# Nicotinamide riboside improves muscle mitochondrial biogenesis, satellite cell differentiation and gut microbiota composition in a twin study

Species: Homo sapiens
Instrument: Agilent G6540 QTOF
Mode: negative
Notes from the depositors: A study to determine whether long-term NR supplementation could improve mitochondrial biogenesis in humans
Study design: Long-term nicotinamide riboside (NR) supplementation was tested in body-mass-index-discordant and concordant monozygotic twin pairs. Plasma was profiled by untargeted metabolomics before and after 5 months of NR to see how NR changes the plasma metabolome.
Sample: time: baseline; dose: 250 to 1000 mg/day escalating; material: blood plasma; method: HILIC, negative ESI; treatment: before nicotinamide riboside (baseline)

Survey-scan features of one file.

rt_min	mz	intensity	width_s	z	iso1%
0.67	826.560	2.2e4	2	1	51
0.67	824.544	4.7e3	2	1	57
0.67	244.988	2.3e3	17	-	-
0.67	341.001	2.0e3	13	-	-
0.67	373.000	1.7e3	8	-	-
0.67	540.996	1.5e3	32	-	-
0.67	623.000	1.5e3	16	-	-
0.67	464.997	1.4e3	16	-	-
0.67	396.992	1.3e3	23	-	-
0.68	828.574	1.4e4	2	1	51
0.68	830.591	1.0e4	2	1	43
0.68	408.994	2.0e3	19	-	-
0.68	452.996	2.0e3	25	-	-
0.68	368.991	1.8e3	20	-	-
0.68	466.996	1.7e3	17	-	-
0.68	344.984	1.7e3	10	-	-
0.68	362.994	1.5e3	7	-	-
0.68	737.005	1.4e3	34	-	-
0.68	338.995	1.4e3	15	-	-
0.68	602.998	1.3e3	35	-	-
0.69	802.559	5.0e4	2	1	48
0.69	800.545	2.4e3	2	1	53
0.69	418.996	1.7e3	15	-	-
0.69	572.993	1.6e3	19	-	-
0.69	304.994	1.5e3	10	-	-
0.69	513.004	1.4e3	7	-	-
0.69	579.002	1.4e3	2	-	-
0.69	430.995	1.3e3	13	-	-
0.70	776.543	2.0e3	2	-	-
0.70	468.997	1.8e3	9	-	-
0.70	511.000	1.7e3	17	-	-
0.70	502.998	1.6e3	28	-	-
0.70	567.001	1.4e3	12	-	-
0.70	413.200	1.4e3	2	-	-
0.70	517.000	1.4e3	17	-	-
0.71	722.511	2.6e3	2	-	-
0.71	356.995	1.8e3	26	-	-
0.72	762.507	2.8e3	2	-	-
0.72	454.996	1.3e3	7	-	-
0.73	571.002	1.4e3	9	-	-
0.76	314.991	1.7e3	28	-	-
0.77	103.040	1.2e4	2	-	-
0.77	384.993	1.4e3	5	-	-
0.77	569.007	1.3e3	4	-	-
0.79	117.056	4.3e3	3	-	-
0.84	225.063	1.7e3	2	-	-
0.92	129.056	2.5e4	4	1	8
0.95	747.565	4.6e3	3	1	32
0.96	745.549	2.2e3	3	-	-
0.98	764.554	7.2e3	4	1	44
0.98	762.541	4.6e3	4	1	43
0.98	61.988	2.7e3	6	-	-
0.99	736.524	1.9e3	3	1	63
1.03	719.532	2.3e3	4	-	-
1.03	374.991	2.1e3	32	-	-
1.03	294.986	2.0e3	13	-	-
1.03	342.990	1.8e3	7	-	-
1.03	262.993	1.7e3	6	-	-
1.03	434.999	1.7e3	34	-	-
1.03	399.000	1.6e3	15	-	-
1.03	486.998	1.5e3	20	-	-
1.03	619.002	1.5e3	32	-	-
1.03	450.995	1.4e3	42	-	-
1.03	588.996	1.4e3	14	-	-
1.03	534.998	1.4e3	32	-	-
1.03	561.000	1.4e3	26	-	-
1.03	468.996	1.4e3	45	-	-
1.03	530.999	1.4e3	26	-	-
1.03	623.000	1.3e3	20	-	-
1.03	529.000	1.3e3	42	-	-
1.03	983.000	1.3e3	7	-	-
1.03	651.001	1.3e3	59	-	-
1.03	332.999	1.3e3	15	-	-
1.04	112.986	6.5e4	4	1	3
1.04	103.040	2.8e4	3	1	4
1.04	178.051	2.7e4	2	-	-
1.04	238.078	2.0e4	2	2	23
1.04	68.996	1.2e4	4	-	-
1.04	129.056	4.5e3	3	-	-
1.04	144.992	3.7e3	5	-	-
1.04	162.983	3.2e3	6	-	-
1.04	118.993	3.0e3	3	-	-
1.04	341.002	2.7e3	13	-	-
1.04	440.996	2.6e3	5	-	-
1.04	194.989	2.5e3	7	-	-
1.04	477.161	2.2e3	4	-	-
1.04	259.000	2.2e3	7	-	-
1.04	300.993	2.0e3	15	-	-
1.04	344.985	1.9e3	12	-	-
1.04	336.992	1.8e3	12	-	-
1.04	367.000	1.8e3	7	-	-
1.04	482.996	1.7e3	8	-	-
1.04	130.992	1.7e3	4	-	-
1.04	382.998	1.7e3	7	-	-
1.04	505.000	1.7e3	10	-	-
1.04	376.993	1.7e3	7	-	-
1.04	352.993	1.7e3	6	-	-
1.04	242.990	1.7e3	5	-	-
1.04	334.997	1.6e3	4	-	-
1.04	302.991	1.6e3	6	-	-
